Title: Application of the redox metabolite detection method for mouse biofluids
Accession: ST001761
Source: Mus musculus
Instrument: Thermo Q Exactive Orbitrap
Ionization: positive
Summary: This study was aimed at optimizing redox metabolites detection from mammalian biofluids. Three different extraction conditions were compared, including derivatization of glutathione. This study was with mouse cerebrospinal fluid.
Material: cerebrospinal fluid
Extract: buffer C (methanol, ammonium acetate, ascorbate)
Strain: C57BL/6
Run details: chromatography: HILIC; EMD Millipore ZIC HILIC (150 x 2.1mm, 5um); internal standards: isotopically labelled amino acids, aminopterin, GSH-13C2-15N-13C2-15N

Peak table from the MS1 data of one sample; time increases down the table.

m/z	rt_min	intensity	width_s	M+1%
174.112	2.60	4.7e4	29	-
194.175	2.60	4.3e4	161	-
616.477	2.60	4.0e4	15	-
124.076	2.60	3.3e4	11	-
132.110	2.60	3.3e4	54	-
197.054	2.60	3.0e4	12	-
251.070	2.60	2.8e4	17	-
322.909	2.62	4.2e4	90	-
253.179	2.62	3.4e4	124	-
404.235	2.62	3.2e4	20	-
221.125	2.65	1.1e5	12	-
371.315	2.65	9.9e4	200	-
221.022	2.65	6.5e4	15	-
189.148	2.65	5.6e4	243	-
177.091	2.65	5.4e4	81	-
87.092	2.65	3.2e4	148	-
835.757	2.65	2.7e4	11	-
118.123	2.65	2.6e4	11	-
208.154	2.67	7.9e4	12	-
149.071	2.67	7.3e4	12	-
504.209	2.67	4.6e4	12	-
296.242	2.67	4.5e4	30	-
272.104	2.67	3.6e4	18	-
759.219	2.67	3.5e4	17	-
172.181	2.67	3.3e4	21	-
227.175	2.70	1.1e5	18	-
820.737	2.70	6.3e4	157	-
198.052	2.70	5.9e4	11	-
837.770	2.70	5.2e4	125	-
866.811	2.70	4.2e4	15	-
252.078	2.70	3.6e4	18	-
710.629	2.70	2.8e4	15	-
170.165	2.70	2.7e4	11	-
875.786	2.72	5.5e4	130	-
211.169	2.72	4.1e4	48	-
246.206	2.72	3.6e4	26	-
355.284	2.72	3.6e4	18	-
172.097	2.75	1.0e5	14	-
230.140	2.75	5.6e4	69	-
236.059	2.75	4.4e4	187	-
251.046	2.75	4.0e4	199	-
766.689	2.75	3.9e4	130	-
445.334	2.75	2.8e4	18	-
782.721	2.75	2.6e4	9	-
850.783	2.77	1.1e5	139	-
138.091	2.77	8.2e4	20	-
293.222	2.77	6.2e4	29	-
712.643	2.77	5.5e4	84	-
154.086	2.77	4.2e4	20	-
177.055	2.77	3.8e4	12	-
846.751	2.77	3.4e4	23	-
170.117	2.77	3.3e4	17	-
865.802	2.77	3.2e4	8	-
658.508	2.77	2.8e4	14	-
252.159	2.77	2.8e4	14	-
254.159	2.77	2.7e4	11	-
482.272	2.77	2.3e4	15	-
309.217	2.80	1.1e5	20	31
205.086	2.80	9.2e4	75	-
213.098	2.80	7.4e4	172	-
355.116	2.80	5.2e4	32	-
577.413	2.80	5.0e4	133	-
682.596	2.80	4.3e4	63	-
768.704	2.80	4.0e4	130	-
185.201	2.80	3.5e4	47	-
839.786	2.80	3.2e4	17	-
212.212	2.80	3.0e4	35	-
167.147	2.80	2.7e4	15	-
439.382	2.80	2.7e4	27	-
205.137	2.82	4.1e4	15	-
252.123	2.82	4.0e4	169	-
279.180	2.82	3.2e4	12	-
417.376	2.82	2.9e4	18	-
317.149	2.82	2.7e4	12	-
431.384	2.85	8.8e4	164	-
170.045	2.85	5.3e4	18	-
432.237	2.85	3.4e4	36	-
116.016	2.87	8.0e4	12	-
901.802	2.87	4.3e4	133	-
173.119	2.87	4.3e4	184	-
130.050	2.87	4.0e4	21	-
510.311	2.87	3.8e4	26	-
236.128	2.87	3.6e4	14	-
133.086	2.90	9.8e4	15	-
287.152	2.90	6.0e4	21	-
217.107	2.90	3.8e4	18	-
127.086	2.90	3.5e4	23	-
152.070	2.90	3.0e4	27	-
278.268	2.90	3.0e4	32	-
182.165	2.90	2.8e4	36	-
130.086	2.92	8.6e4	21	-
188.055	2.92	4.0e4	17	-
111.055	2.92	3.1e4	15	-
251.123	2.92	3.1e4	14	-
144.102	2.92	2.6e4	21	-
438.378	2.95	9.9e4	226	-
794.721	2.95	7.4e4	145	-
206.138	2.95	6.1e4	20	-
281.149	2.95	4.7e4	14	-
811.755	2.95	2.7e4	32	-
